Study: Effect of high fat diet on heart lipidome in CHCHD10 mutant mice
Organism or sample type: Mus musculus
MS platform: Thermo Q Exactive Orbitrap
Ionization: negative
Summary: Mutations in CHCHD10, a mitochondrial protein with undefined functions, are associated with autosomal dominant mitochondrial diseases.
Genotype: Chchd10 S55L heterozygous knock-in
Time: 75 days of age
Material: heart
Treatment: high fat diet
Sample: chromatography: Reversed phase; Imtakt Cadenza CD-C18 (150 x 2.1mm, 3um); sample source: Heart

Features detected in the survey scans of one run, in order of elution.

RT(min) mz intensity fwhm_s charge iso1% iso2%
6.10 751.434 5.7e4 8 - - -
6.10 1087.695 4.5e4 5 - - -
6.12 506.325 2.2e5 8 1 24 -
6.12 696.305 8.0e4 7 - - -
6.12 423.252 6.6e4 8 - - -
6.14 452.278 4.7e5 7 1 27 -
6.14 460.283 3.1e5 7 1 35 -
6.14 1061.680 2.8e5 7 1 83 -
6.14 552.294 2.4e5 7 1 23 -
6.14 744.294 1.7e5 10 1 44 -
6.14 435.252 6.4e4 9 - - -
6.14 1078.670 5.6e4 6 - - -
6.16 1103.651 5.2e5 7 1 52 18
6.16 625.311 3.2e5 9 1 25 -
6.16 670.289 3.1e5 9 1 36 -
6.16 1052.654 2.6e5 8 1 57 -
6.16 660.290 2.2e5 9 1 34 -
6.16 692.280 1.8e5 9 - - -
6.16 624.352 1.7e5 9 - - -
6.16 1120.638 1.7e5 8 1 55 -
6.16 566.310 1.6e5 10 - - -
6.16 688.261 1.6e5 9 1 45 -
6.16 685.253 1.5e5 9 - - -
6.16 1087.634 1.2e5 7 1 71 -
6.16 1129.666 1.2e5 6 1 78 -
6.16 693.296 1.2e5 9 1 24 -
6.16 1025.634 1.1e5 7 1 71 -
6.16 1119.625 1.1e5 7 - - -
6.16 249.978 8.9e4 30 - - -
6.16 760.267 8.3e4 8 - - -
6.16 727.264 8.2e4 9 - - -
6.16 753.243 7.9e4 7 - - -
6.16 641.283 7.1e4 5 - - -
6.16 1155.620 7.1e4 6 - - -
6.16 820.517 6.8e4 6 - - -
6.16 255.233 5.7e4 8 - - -
6.16 806.501 5.7e4 6 - - -
6.16 677.280 5.4e4 9 - - -
6.16 437.023 4.9e4 7 - - -
6.18 598.289 2.1e5 9 1 30 29
